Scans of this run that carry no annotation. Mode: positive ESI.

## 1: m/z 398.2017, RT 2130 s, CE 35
m/z 114.8988 [4], 126.9591 [1], 133.0305 [1], 145.0301 [1], 149.9136 [3], 152.9647 [2], 163.0084 [2], 164.9444 [1], 180.7992 [2], 182.9354 [3], 189.1015 [3], 199.9889 [2], 200.9978 [20], 219.0652 [22], 231.1301 [3], 241.0240 [2], 248.7437 [2], 259.0524 [19], 277.1288 [2], 294.2866 [22], 295.0801 [100], 311.2610 [3], 312.2411 [4], 312.9578 [11], 326.7740 [1], 334.9516 [2], 345.0652 [1], 353.0036 [1], 362.3125 [4], 362.9817 [8], 379.1950 [4], 380.2149 [7], 381.0905 [12], 388.8421 [2].

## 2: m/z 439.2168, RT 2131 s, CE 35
m/z 127.0513 [25], 231.0585 [10], 259.1763 [26], 277.2325 [43], 283.1478 [15], 289.2015 [20], 295.0601 [8], 305.2601 [24], 306.3212 [15], 306.9497 [38], 319.0799 [14], 323.1805 [5], 345.3435 [6], 351.1445 [10], 353.2289 [6], 354.3505 [6], 358.1687 [6], 363.8636 [6], 365.0985 [9], 384.9789 [8], 393.1288 [21], 394.2059 [6], 395.3625 [17], 402.2038 [10], 403.2699 [20], 404.3419 [8], 405.2373 [8], 407.3982 [7], 409.1085 [18], 419.3801 [6], 420.5083 [43], 421.2783 [100], 423.1706 [6], 424.1961 [9], 425.8734 [6], 429.6617 [24].

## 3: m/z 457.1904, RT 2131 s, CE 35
m/z 144.0463 [4], 145.0614 [76], 163.0207 [84], 209.0602 [7], 231.1594 [5], 276.1674 [4], 288.2683 [5], 289.1964 [9], 295.1437 [16], 303.1713 [8], 319.2527 [6], 325.2489 [41], 327.1595 [12], 333.1882 [4], 335.1409 [14], 336.2553 [5], 338.3039 [6], 339.0321 [11], 349.4065 [6], 353.0952 [6], 381.1441 [8], 391.1541 [5], 393.0508 [5], 407.3590 [10], 409.2438 [5], 411.1501 [9], 412.4357 [12], 413.4114 [12], 416.6545 [5], 421.3557 [16], 437.1435 [8], 439.2736 [100], 441.4082 [5], 444.7824 [6], 447.2339 [12], 448.1155 [53].

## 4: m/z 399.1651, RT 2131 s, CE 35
m/z 126.9225 [1], 131.0370 [26], 148.0541 [3], 161.0671 [6], 163.0599 [71], 167.0554 [1], 175.0899 [2], 189.0404 [2], 201.0578 [15], 205.0730 [4], 219.0674 [17], 233.1555 [1], 237.1145 [100], 249.1604 [1], 294.9065 [15], 296.0085 [7], 305.1551 [1], 312.7907 [4], 353.2485 [1], 358.0556 [5], 363.2716 [2], 364.2805 [1], 375.8044 [2], 380.0931 [2], 381.1413 [17], 382.0207 [1].

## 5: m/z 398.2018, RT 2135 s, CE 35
m/z 114.9851 [6], 126.9984 [2], 133.0187 [2], 144.9055 [1], 150.0364 [3], 152.9923 [2], 162.9556 [3], 165.1109 [2], 183.0676 [4], 189.1872 [2], 200.9203 [20], 213.0092 [1], 219.0481 [25], 230.8758 [8], 241.1243 [2], 248.8629 [2], 258.0944 [4], 258.8497 [34], 265.9764 [3], 276.7900 [3], 293.0698 [1], 294.2945 [15], 294.9313 [100], 311.7345 [2], 312.6877 [12], 345.1372 [1], 352.2813 [1], 361.1559 [1], 362.2621 [3], 362.9075 [9], 379.1279 [3], 380.1064 [5], 381.0694 [10].

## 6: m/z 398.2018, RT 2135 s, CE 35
m/z 117.1530 [1], 131.0109 [3], 135.0623 [43], 163.0301 [9], 164.0338 [4], 192.9574 [5], 201.0167 [1], 213.1326 [8], 219.0681 [2], 220.0318 [1], 231.0271 [22], 237.0848 [16], 238.0955 [6], 243.1473 [5], 261.2734 [1], 296.0044 [2], 297.1655 [1], 329.1335 [2], 332.2685 [1], 346.9593 [45], 354.4043 [2], 355.0931 [6], 364.3775 [17], 365.0511 [100], 366.1735 [3], 381.0949 [2], 382.2707 [9], 383.0033 [16].

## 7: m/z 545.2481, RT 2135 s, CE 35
m/z 162.0243 [5], 163.0849 [100], 164.0748 [2], 369.2402 [1], 413.2352 [1], 448.7477 [2], 500.5081 [1], 526.2608 [1], 527.2572 [7], 529.9836 [1], 536.6454 [2].

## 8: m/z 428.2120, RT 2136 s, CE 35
m/z 135.0535 [100], 162.9215 [4], 189.1957 [4], 213.0846 [45], 218.9343 [4], 223.2153 [4], 231.1144 [46], 243.0806 [22], 248.1577 [4], 261.0437 [3], 265.2474 [6], 269.1060 [5], 277.1212 [3], 289.2381 [13], 290.0304 [3], 294.7054 [4], 295.7967 [6], 303.0045 [3], 305.1899 [12], 306.1718 [3], 307.2563 [23], 329.0839 [18], 347.0162 [61], 349.2780 [3], 364.1808 [7], 364.7850 [46], 365.4029 [5], 366.0858 [4], 370.2192 [4], 381.0956 [3], 382.6918 [7], 384.4652 [7], 391.2875 [5], 409.2406 [29], 410.3235 [8], 419.4868 [6].

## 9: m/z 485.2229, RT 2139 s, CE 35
m/z 144.9793 [15], 147.0089 [56], 155.0968 [3], 162.9810 [25], 173.1305 [8], 176.9580 [4], 191.2000 [11], 215.2460 [4], 241.2765 [4], 287.0413 [16], 290.1855 [3], 302.9111 [9], 305.1186 [24], 308.0631 [11], 308.9430 [44], 320.1953 [5], 320.9394 [88], 323.1422 [13], 335.1838 [3], 338.9207 [100], 353.0568 [32], 354.7238 [3], 355.3282 [17], 363.2575 [8], 365.1601 [4], 389.3898 [4], 395.3411 [5], 421.1382 [4], 431.3156 [3], 439.1815 [6], 440.3089 [4], 449.0854 [6], 466.4632 [6], 467.1519 [65], 468.1529 [3], 475.9945 [3].

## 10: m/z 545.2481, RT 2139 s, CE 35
m/z 163.0979 [100], 164.0342 [1], 369.3367 [2], 514.8060 [2], 527.1387 [2].

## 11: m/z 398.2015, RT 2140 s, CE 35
m/z 117.0800 [1], 131.0121 [2], 135.0781 [41], 163.0099 [7], 164.0135 [3], 193.1295 [2], 213.0534 [10], 219.1239 [3], 220.0522 [1], 230.9965 [23], 237.0866 [11], 238.0943 [2], 243.1423 [7], 296.0425 [2], 329.0964 [3], 346.9849 [44], 354.9910 [3], 364.3599 [10], 365.0453 [100], 366.2637 [4], 381.3297 [4], 382.3009 [6], 382.9295 [13].

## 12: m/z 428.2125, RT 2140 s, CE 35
m/z 127.0996 [3], 134.9925 [100], 163.0487 [3], 169.1289 [5], 187.0267 [5], 213.1083 [34], 231.0665 [38], 243.0110 [15], 265.2239 [6], 266.0853 [4], 269.1003 [4], 271.1341 [5], 286.8792 [3], 289.1866 [16], 295.1986 [4], 296.1268 [3], 305.1717 [8], 306.2001 [6], 307.1841 [11], 308.1743 [3], 329.0923 [8], 346.9516 [45], 362.9203 [3], 364.8399 [49], 374.9140 [3], 381.3795 [7], 383.1130 [9], 384.3408 [9], 391.0602 [5], 392.1661 [4], 392.9569 [8], 395.3622 [3], 409.3311 [25], 410.3169 [13], 418.2862 [7], 419.2470 [6].

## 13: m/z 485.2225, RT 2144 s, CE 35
m/z 144.9435 [13], 146.8903 [59], 159.0192 [6], 162.8502 [19], 190.8414 [1], 222.9999 [3], 241.2112 [4], 269.0607 [2], 284.9338 [4], 287.1540 [8], 289.1161 [1], 302.7729 [3], 305.1161 [34], 308.0125 [4], 308.8038 [34], 318.6955 [2], 319.9147 [9], 320.8269 [98], 322.7004 [7], 338.9796 [100], 353.0371 [9], 355.2605 [2], 363.3666 [6], 369.1796 [2], 373.2825 [1], 389.3476 [2], 395.2893 [3], 414.7395 [2], 425.0239 [2], 449.2972 [3], 454.7104 [2], 466.4431 [10], 467.2736 [28], 468.3353 [2], 475.5735 [3], 476.2575 [2].

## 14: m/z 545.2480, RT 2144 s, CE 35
m/z 162.1392 [6], 163.0184 [100], 369.2324 [1], 527.0646 [2].

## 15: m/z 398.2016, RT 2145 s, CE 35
m/z 116.9920 [1], 134.9796 [46], 163.1100 [3], 164.0233 [1], 193.1512 [1], 213.1213 [9], 219.1381 [1], 231.0955 [29], 237.1043 [5], 243.0796 [7], 295.0339 [1], 329.1326 [3], 346.9483 [46], 354.6726 [2], 364.3170 [15], 364.9662 [100], 366.1107 [3], 381.3095 [2], 382.2029 [5], 382.9433 [17].

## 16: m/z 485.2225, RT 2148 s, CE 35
m/z 144.9193 [9], 146.8958 [48], 159.0693 [2], 162.9292 [17], 173.0438 [2], 176.8800 [1], 222.9705 [2], 259.0604 [1], 284.8651 [5], 286.8089 [3], 302.9162 [7], 305.1308 [33], 308.2747 [13], 308.9301 [34], 320.0088 [5], 320.8864 [100], 322.1972 [5], 322.9223 [7], 338.2146 [10], 339.0388 [83], 352.9412 [6], 389.0633 [1], 395.2565 [2], 439.7357 [1], 449.1306 [1], 466.3439 [2], 467.1297 [21].

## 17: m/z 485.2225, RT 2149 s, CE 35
m/z 144.9733 [33], 147.0672 [90], 147.9292 [76], 163.0101 [45], 223.2201 [64], 246.8108 [18], 276.2259 [27], 299.3489 [27], 306.1776 [39], 308.9424 [54], 309.7791 [23], 320.9604 [97], 321.9957 [56], 323.8818 [33], 335.2482 [27], 339.0698 [60], 340.1283 [85], 355.2445 [38], 356.2674 [28], 374.3168 [32], 380.3114 [21], 395.2393 [28], 414.1863 [28], 421.3965 [63], 436.8714 [24], 440.5100 [40], 441.1292 [20], 442.5376 [22], 448.8135 [44], 450.3763 [25], 451.4508 [22], 458.4322 [22], 467.1502 [42], 468.2556 [100], 477.4454 [79], 478.3427 [40].

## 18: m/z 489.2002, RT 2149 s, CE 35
m/z 142.9687 [2], 144.0712 [12], 145.1073 [100], 146.1437 [1], 163.1512 [80], 165.1283 [1], 171.0573 [1], 183.1855 [1], 207.1928 [2], 311.3010 [1], 327.1859 [13], 335.2740 [1], 341.2547 [4], 357.2612 [1], 359.1156 [2], 368.8365 [1], 373.2020 [1], 404.2691 [2], 416.2454 [1], 445.1666 [2], 470.7198 [11], 471.3833 [12], 479.4383 [1], 480.3581 [2].

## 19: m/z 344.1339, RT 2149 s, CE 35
m/z 119.0603 [2], 146.9722 [68], 164.9802 [100], 180.0645 [12], 181.9959 [8], 308.3541 [3], 308.9769 [16], 325.1591 [1], 326.1588 [2], 327.1231 [1].

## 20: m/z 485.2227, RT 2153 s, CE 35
m/z 147.0146 [50], 147.9855 [17], 162.9691 [17], 238.2291 [26], 261.2719 [12], 263.0680 [11], 271.0150 [13], 285.1677 [10], 285.9410 [10], 301.1816 [9], 303.1180 [6], 304.9892 [6], 305.9156 [11], 309.3450 [11], 317.2193 [13], 321.0427 [75], 322.0055 [28], 323.1696 [18], 324.0209 [13], 335.1798 [22], 338.9004 [64], 340.0058 [18], 347.4181 [7], 353.3175 [12], 366.2993 [7], 396.1534 [17], 404.1639 [14], 408.3384 [6], 412.3934 [8], 442.3172 [9], 448.7752 [7], 464.2159 [7], 467.3228 [48], 468.2808 [100], 469.8386 [7], 476.7506 [22].

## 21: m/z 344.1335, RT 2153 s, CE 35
m/z 119.0111 [2], 146.9486 [71], 164.9538 [100], 180.0397 [11], 181.9541 [8], 308.1020 [2], 309.0267 [15], 326.9797 [2].

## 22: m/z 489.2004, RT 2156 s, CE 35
m/z 143.0251 [2], 144.0843 [12], 145.0004 [88], 162.9372 [100], 327.0975 [2], 341.1908 [1], 453.1895 [3], 470.2386 [2], 471.2443 [6].

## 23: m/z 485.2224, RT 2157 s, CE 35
m/z 145.1617 [21], 147.0260 [12], 163.0340 [16], 196.1360 [12], 235.2122 [7], 238.0743 [9], 247.1725 [7], 252.2246 [7], 259.2197 [14], 285.1576 [7], 304.2852 [12], 306.3073 [18], 308.2375 [11], 309.1448 [8], 320.6835 [48], 338.8361 [81], 339.8970 [48], 348.2411 [7], 352.1964 [11], 354.4367 [12], 371.4465 [7], 373.6763 [14], 379.1266 [11], 395.3656 [11], 404.1900 [27], 420.1636 [20], 424.4484 [18], 436.7761 [18], 441.4374 [13], 442.4455 [13], 449.4427 [14], 455.8441 [14], 467.3109 [100], 468.0387 [34], 468.6652 [23], 477.1182 [33].

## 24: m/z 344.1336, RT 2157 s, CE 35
m/z 119.0264 [1], 146.9592 [67], 164.9607 [100], 180.0307 [10], 181.8950 [9], 308.2266 [2], 309.0261 [17].

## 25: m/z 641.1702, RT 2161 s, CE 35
m/z 317.1031 [31], 413.3013 [1], 443.0083 [1], 461.1783 [2], 479.1034 [100], 507.0376 [3], 623.2874 [3].

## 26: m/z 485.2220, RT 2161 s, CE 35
m/z 147.0690 [7], 153.0366 [8], 162.9152 [2], 171.1304 [9], 202.0158 [2], 217.1521 [2], 234.1551 [2], 275.2120 [2], 280.8587 [5], 289.2079 [2], 291.2045 [4], 305.0085 [3], 307.1809 [6], 309.3109 [5], 311.1696 [4], 320.9270 [3], 321.8012 [3], 323.0697 [5], 325.2203 [3], 339.1454 [10], 340.7913 [7], 364.9687 [3], 377.2772 [4], 399.4502 [2], 400.9164 [2], 406.3237 [4], 415.2511 [3], 422.8858 [2], 424.4268 [2], 433.2691 [2], 441.4144 [6], 443.4353 [2], 451.2392 [19], 464.0781 [2], 469.3345 [100], 478.2106 [4].

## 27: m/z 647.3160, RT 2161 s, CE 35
m/z 215.2191 [15], 265.2656 [19], 307.6980 [19], 309.0394 [22], 319.2140 [25], 338.8628 [19], 385.2296 [15], 411.7072 [13], 425.2033 [14], 461.8367 [16], 470.9713 [13], 475.1534 [18], 483.2325 [32], 484.2162 [59], 485.0538 [72], 488.3971 [21], 497.2307 [19], 499.1151 [14], 513.0307 [47], 515.0513 [13], 526.9379 [13], 531.3521 [25], 550.1434 [19], 557.8599 [25], 561.1335 [25], 568.8796 [20], 578.4452 [25], 603.3672 [15], 610.3366 [25], 616.3344 [15], 627.8304 [18], 628.5202 [72], 629.2435 [100], 630.0664 [18], 635.0233 [13], 638.5224 [28].

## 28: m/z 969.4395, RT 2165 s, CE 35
m/z 385.2773 [18], 391.0673 [15], 479.2934 [34], 569.3647 [14], 641.2603 [12], 643.3116 [47], 647.1703 [48], 649.1471 [20], 657.4892 [14], 664.6443 [8], 689.9061 [23], 706.4406 [22], 771.5324 [12], 779.4942 [39], 787.1880 [51], 800.0589 [100], 805.2119 [47], 823.5339 [14], 837.4151 [8], 889.6137 [40], 917.4708 [34].

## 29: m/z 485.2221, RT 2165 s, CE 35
m/z 137.1193 [2], 146.8580 [3], 147.8919 [3], 149.0354 [3], 153.0853 [3], 163.0875 [2], 171.0930 [10], 225.1375 [2], 276.2618 [2], 307.1766 [6], 308.9389 [5], 309.9304 [2], 310.9480 [4], 321.3729 [3], 323.1681 [5], 325.0457 [15], 335.2394 [1], 339.0023 [2], 339.8727 [10], 340.8772 [13], 347.1057 [3], 355.1913 [3], 357.0296 [5], 360.9386 [3], 367.2318 [2], 397.3021 [3], 399.2674 [2], 406.0573 [2], 413.2127 [2], 433.2422 [7], 441.2502 [3], 451.1197 [15], 455.4296 [3], 459.1811 [6], 469.2183 [100], 476.0419 [4].

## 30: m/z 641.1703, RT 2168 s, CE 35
m/z 317.1313 [28], 461.2432 [1], 479.1360 [100].

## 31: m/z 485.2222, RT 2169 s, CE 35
m/z 147.0275 [4], 153.1427 [15], 162.8442 [10], 171.1218 [19], 181.2322 [6], 193.0378 [6], 233.1275 [5], 238.9444 [4], 281.1343 [3], 287.1721 [3], 293.0704 [7], 309.3556 [3], 311.2733 [9], 321.1019 [3], 322.9600 [9], 323.8763 [4], 325.2485 [9], 339.0153 [4], 340.3429 [9], 347.1618 [3], 355.1288 [8], 357.2026 [12], 381.3743 [5], 384.3121 [6], 407.6991 [4], 411.4796 [7], 414.1092 [8], 423.3537 [6], 433.2926 [3], 443.2701 [4], 445.2129 [3], 451.3806 [29], 455.4729 [8], 458.5012 [3], 469.2835 [100], 478.8101 [8].

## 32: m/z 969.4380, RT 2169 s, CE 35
m/z 285.3094 [22], 392.9009 [28], 411.0058 [18], 419.4418 [11], 451.3256 [9], 479.5222 [39], 513.1536 [18], 523.4028 [58], 553.4872 [11], 578.4927 [33], 626.4808 [38], 634.3505 [20], 806.3814 [13], 840.6943 [18], 853.4867 [44], 902.6370 [14], 909.7956 [13], 925.3683 [31], 933.8666 [64], 937.6349 [15], 946.4675 [38], 951.2645 [100].

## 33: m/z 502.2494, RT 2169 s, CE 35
m/z 147.1563 [5], 154.0540 [9], 183.1610 [11], 219.0854 [14], 223.2252 [10], 224.0440 [6], 239.1384 [5], 243.0958 [7], 257.2513 [11], 261.1205 [13], 288.3145 [8], 303.2406 [6], 321.3924 [7], 338.3014 [15], 354.3981 [6], 357.9840 [6], 370.4164 [17], 375.8568 [6], 382.0282 [7], 387.1221 [17], 393.0120 [5], 408.3190 [12], 411.3578 [13], 414.3771 [11], 425.9897 [12], 427.3468 [12], 442.5149 [12], 445.1273 [7], 448.2583 [17], 456.1604 [24], 464.0190 [11], 466.2683 [27], 473.3785 [15], 484.2779 [100], 485.3699 [14], 493.0371 [14].

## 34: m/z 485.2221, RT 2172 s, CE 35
m/z 144.8921 [8], 146.9144 [49], 159.0038 [3], 162.8914 [24], 176.9679 [1], 223.0240 [1], 240.9676 [2], 251.2629 [2], 268.9548 [1], 287.0811 [3], 302.9282 [10], 305.0545 [33], 307.2568 [1], 308.1630 [3], 308.9691 [48], 320.1608 [20], 320.9150 [100], 322.2904 [5], 323.0255 [6], 338.3389 [17], 338.9943 [87], 449.1354 [1], 466.5314 [5], 467.1782 [10].

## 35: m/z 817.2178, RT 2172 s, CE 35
m/z 287.0836 [100].

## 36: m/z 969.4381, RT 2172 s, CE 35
m/z 302.1463 [51], 541.3901 [61], 555.2209 [39], 561.3676 [42], 646.4304 [17], 730.8539 [62], 775.2975 [60], 819.2095 [32], 830.9960 [62], 837.4548 [19], 843.6495 [100], 879.7266 [41], 933.4877 [9], 950.9698 [12].

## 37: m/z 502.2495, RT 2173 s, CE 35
m/z 209.1042 [12], 216.8299 [14], 267.0986 [7], 268.0867 [35], 332.0665 [14], 345.4097 [6], 347.2522 [9], 358.0455 [8], 360.1988 [11], 372.2212 [16], 374.7227 [24], 381.2671 [15], 386.1548 [15], 395.4690 [10], 400.1141 [26], 401.0364 [73], 412.3437 [14], 413.0704 [21], 414.3991 [25], 423.0154 [34], 426.1892 [10], 427.7945 [31], 436.8486 [35], 438.3577 [31], 445.5415 [21], 449.1700 [10], 458.1729 [30], 460.3086 [12], 466.1828 [28], 474.3567 [12], 475.2624 [16], 483.4501 [33], 484.3388 [100], 485.3667 [13], 487.3840 [42], 493.1667 [7].

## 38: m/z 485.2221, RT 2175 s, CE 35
m/z 144.9815 [8], 146.9614 [50], 159.0302 [4], 162.9639 [24], 176.8638 [2], 240.9912 [1], 251.2212 [1], 269.1542 [1], 284.7524 [3], 287.1008 [3], 302.1634 [1], 302.9744 [5], 305.1091 [28], 308.2655 [15], 309.0403 [31], 320.2326 [19], 320.9321 [100], 322.0834 [2], 322.8997 [10], 338.8102 [96], 355.0503 [3], 465.7888 [1], 467.0589 [13].

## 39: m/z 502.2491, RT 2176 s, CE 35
m/z 166.9581 [3], 194.9184 [8], 229.2370 [8], 258.9416 [2], 280.1026 [4], 291.1343 [4], 352.1926 [14], 358.2081 [3], 360.3603 [21], 367.1595 [8], 369.9801 [8], 371.2654 [11], 373.3878 [16], 399.9827 [11], 410.2747 [11], 413.3901 [8], 414.4148 [4], 416.2038 [5], 422.4566 [3], 426.1834 [9], 427.1696 [4], 435.4249 [6], 441.2914 [14], 448.1516 [2], 451.2605 [12], 455.2376 [18], 456.4653 [10], 458.2174 [8], 466.3014 [17], 474.1873 [13], 479.2109 [18], 484.2751 [100], 485.5017 [18], 492.8341 [15], 493.4868 [5], 499.1122 [17].

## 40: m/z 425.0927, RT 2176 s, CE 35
m/z 126.9411 [3], 146.9890 [7], 219.1398 [3], 231.0724 [10], 243.0834 [5], 244.8532 [2], 248.8679 [9], 255.1584 [4], 261.0945 [16], 262.0947 [11], 263.1984 [6], 264.0210 [2], 270.1607 [8], 279.0196 [16], 285.0940 [5], 287.2294 [7], 303.0399 [69], 305.1215 [15], 320.2314 [29], 321.2067 [8], 335.2300 [2], 337.1844 [35], 343.1592 [12], 344.1426 [2], 347.3019 [3], 352.0110 [21], 361.0272 [5], 365.2436 [3], 370.8366 [5], 379.0935 [17], 381.2352 [4], 388.9277 [32], 395.9781 [3], 405.6920 [3], 407.0344 [100], 415.2813 [3].

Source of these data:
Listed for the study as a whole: Petroselinum crispum, blank sample
MS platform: LTQ-FT (Thermo Fisher Scientific)
Sample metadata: cultivar: Paramount; treatment: cultivation shelf grown, 15N labeled; organism: Petroselinum crispum; tissue: shoot
Study: LC-MS analysis of parsley
Accession: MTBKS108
